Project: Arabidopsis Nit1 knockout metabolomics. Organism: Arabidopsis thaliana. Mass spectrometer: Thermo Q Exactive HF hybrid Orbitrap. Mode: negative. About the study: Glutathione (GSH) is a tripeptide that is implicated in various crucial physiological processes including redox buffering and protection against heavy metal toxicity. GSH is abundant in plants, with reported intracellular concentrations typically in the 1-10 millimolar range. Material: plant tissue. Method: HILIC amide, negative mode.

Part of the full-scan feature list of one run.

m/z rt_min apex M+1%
254.015 8.90 4.4e5 4
280.029 8.90 2.7e5 6
317.055 8.90 2.4e6 10
239.077 8.90 9.2e5 -
299.100 8.91 1.1e6 10
406.121 8.91 1.0e6 12
167.996 8.91 2.6e5 -
217.083 8.94 1.2e6 9
469.089 8.94 9.4e5 14
243.018 8.94 7.8e5 6
133.041 8.94 3.0e5 -
187.941 8.94 2.6e5 -
330.068 8.94 3.1e5 -
267.072 8.95 3.1e6 9
78.958 8.95 1.4e6 -
231.932 8.95 1.0e6 -
101.023 8.95 9.4e5 -
474.059 8.95 6.3e5 15
328.059 8.95 4.1e5 -
135.017 8.96 4.0e5 -
129.018 8.96 3.9e5 -
249.055 8.97 6.2e5 -
229.012 8.98 3.8e5 9
229.083 8.98 2.7e5 -
323.029 8.98 1.8e6 12
113.034 9.01 4.8e5 -
566.115 9.01 3.2e5 28
485.164 9.01 1.9e6 21
224.067 9.01 8.1e5 8
264.060 9.01 4.9e5 8
410.061 9.01 4.6e5 22
507.146 9.02 5.1e5 19
327.056 9.03 3.6e5 -
276.073 9.04 4.9e5 13
280.028 9.05 2.8e5 -
217.008 9.06 7.4e5 -
391.110 9.06 4.9e5 -
203.067 9.06 4.2e5 -
433.120 9.06 3.6e5 -
228.996 9.06 2.8e5 -
91.002 9.07 2.0e6 -
305.045 9.07 2.4e5 -
91.058 9.08 1.2e6 -
290.069 9.08 4.9e5 -
131.613 9.08 2.5e5 -
287.050 9.09 3.8e6 10
207.051 9.09 3.8e6 9
114.019 9.09 2.1e6 -
128.034 9.09 1.9e6 -
307.115 9.09 1.8e6 11
275.041 9.09 1.5e6 11
134.042 9.09 1.2e6 -
101.023 9.09 9.3e5 -
193.035 9.09 9.2e5 -
71.012 9.09 9.0e5 -
87.007 9.09 8.9e5 -
129.018 9.09 8.3e5 -
251.041 9.09 7.9e5 -
303.024 9.09 7.4e5 -
75.007 9.09 7.2e5 -
163.024 9.09 7.2e5 -
278.052 9.09 7.1e5 -
271.050 9.09 6.3e5 -
301.020 9.09 6.2e5 -
335.026 9.09 5.7e5 8
353.037 9.09 5.5e5 -
209.030 9.09 5.0e5 -
415.055 9.09 4.7e5 -
293.099 9.09 4.7e5 -
235.046 9.09 4.7e5 -
104.034 9.09 4.7e5 -
385.045 9.09 4.6e5 -
118.997 9.09 4.3e5 -
111.008 9.09 4.2e5 -
105.018 9.09 4.1e5 -
177.040 9.09 3.9e5 -
225.004 9.09 3.9e5 -
202.035 9.09 3.7e5 -
88.987 9.09 3.5e5 -
241.047 9.09 3.3e5 -
317.015 9.09 3.2e5 -
234.025 9.09 3.0e5 -
231.955 9.09 2.7e5 -
218.013 9.09 2.6e5 -
201.040 9.09 2.6e5 -
272.992 9.09 2.6e5 -
291.036 9.09 2.6e5 -
217.083 9.09 2.4e5 -
232.046 9.09 2.4e5 -
315.097 9.10 6.5e5 -
245.054 9.11 5.2e5 -
168.042 9.12 3.5e6 3
230.007 9.12 1.5e6 -
187.119 9.12 1.4e6 -
319.031 9.12 5.7e5 -
413.074 9.12 4.7e5 -
387.057 9.12 4.7e5 -
272.993 9.12 3.8e5 -
273.025 9.12 2.8e5 -
313.045 9.12 2.6e5 -
261.025 9.12 2.5e5 -
280.036 9.14 2.0e6 -
573.967 9.14 5.0e5 -
390.901 9.15 1.7e6 -
378.013 9.15 7.0e5 -
233.151 9.15 6.9e5 -
285.122 9.15 3.9e5 -
73.231 9.15 3.6e5 -
95.812 9.15 2.8e5 -
98.145 9.15 2.6e5 -
191.663 9.15 2.5e5 -
97.231 9.16 3.1e5 -
481.076 9.16 2.6e5 -
142.974 9.16 9.6e5 -
97.973 9.16 4.0e5 -
194.954 9.18 1.4e6 -
194.996 9.18 1.2e6 -
176.942 9.18 7.0e5 -
194.959 9.18 5.8e5 -
488.878 9.18 3.7e5 -
80.962 9.18 2.8e5 -
176.926 9.19 3.2e6 -
182.012 9.19 2.3e6 -
172.061 9.19 2.1e6 8
96.952 9.19 2.0e6 -
158.925 9.19 1.9e6 -
475.990 9.19 1.4e6 -
96.959 9.19 1.3e6 -
176.894 9.19 7.1e5 -
414.846 9.19 4.5e5 -
512.823 9.19 3.9e5 -
96.706 9.19 3.1e5 -
194.963 9.19 2.5e5 -
128.034 9.19 1.9e6 -
140.011 9.19 4.2e5 -
513.123 9.20 9.4e5 -
216.928 9.20 5.4e5 -
461.152 9.20 5.1e5 -
194.200 9.21 2.7e5 -
254.070 9.21 2.6e5 -
428.857 9.21 2.6e5 -
195.696 9.21 2.5e5 -
194.895 9.21 8.7e5 -
473.151 9.21 4.1e5 -
164.956 9.21 2.5e5 -
301.020 9.22 8.4e5 -
176.891 9.22 4.3e5 -
293.028 9.22 2.7e5 -
91.002 9.24 2.1e6 -
308.099 9.25 5.4e5 -
96.974 9.25 3.2e5 -
75.007 9.25 3.1e5 -
96.959 9.26 2.4e6 -
314.906 9.26 1.3e6 -
412.883 9.26 1.0e6 -
101.023 9.26 8.8e5 -
96.965 9.26 6.3e5 -
196.894 9.26 4.5e5 -
194.998 9.26 3.5e5 -
406.076 9.26 3.2e5 -
261.073 9.26 2.5e5 -
96.959 9.27 2.3e6 -
96.986 9.27 6.2e5 -
96.959 9.28 9.6e5 -
300.049 9.29 1.2e6 6
293.045 9.29 9.8e5 -
398.026 9.29 9.0e5 10
263.041 9.29 4.0e5 -
276.989 9.30 1.9e6 5
203.067 9.31 3.3e5 -
275.089 9.31 2.6e5 -
252.039 9.31 4.5e5 -
159.964 9.33 9.2e5 -
263.018 9.34 2.7e5 -
154.974 9.34 1.4e6 3
386.034 9.34 2.7e5 -
341.109 9.37 3.0e6 15
537.063 9.37 8.2e5 15
275.041 9.38 9.8e5 -
231.932 9.38 5.5e5 -
319.031 9.38 3.8e5 -
235.046 9.38 3.7e5 -
209.030 9.38 3.3e5 -
467.035 9.38 3.8e5 -
369.059 9.38 2.7e5 -
273.026 9.38 2.7e5 -
404.105 9.39 3.4e6 14
101.023 9.39 9.3e5 -
135.048 9.39 7.1e5 5
543.171 9.39 4.0e5 -
507.157 9.39 2.7e5 -
156.077 9.40 8.9e5 -
347.216 9.41 3.2e6 12
149.045 9.41 2.7e6 7
91.002 9.41 1.9e6 -
271.082 9.41 1.7e6 6
179.055 9.41 1.7e6 5
174.101 9.41 1.7e6 5
236.100 9.41 1.4e6 7
521.328 9.41 1.4e6 23
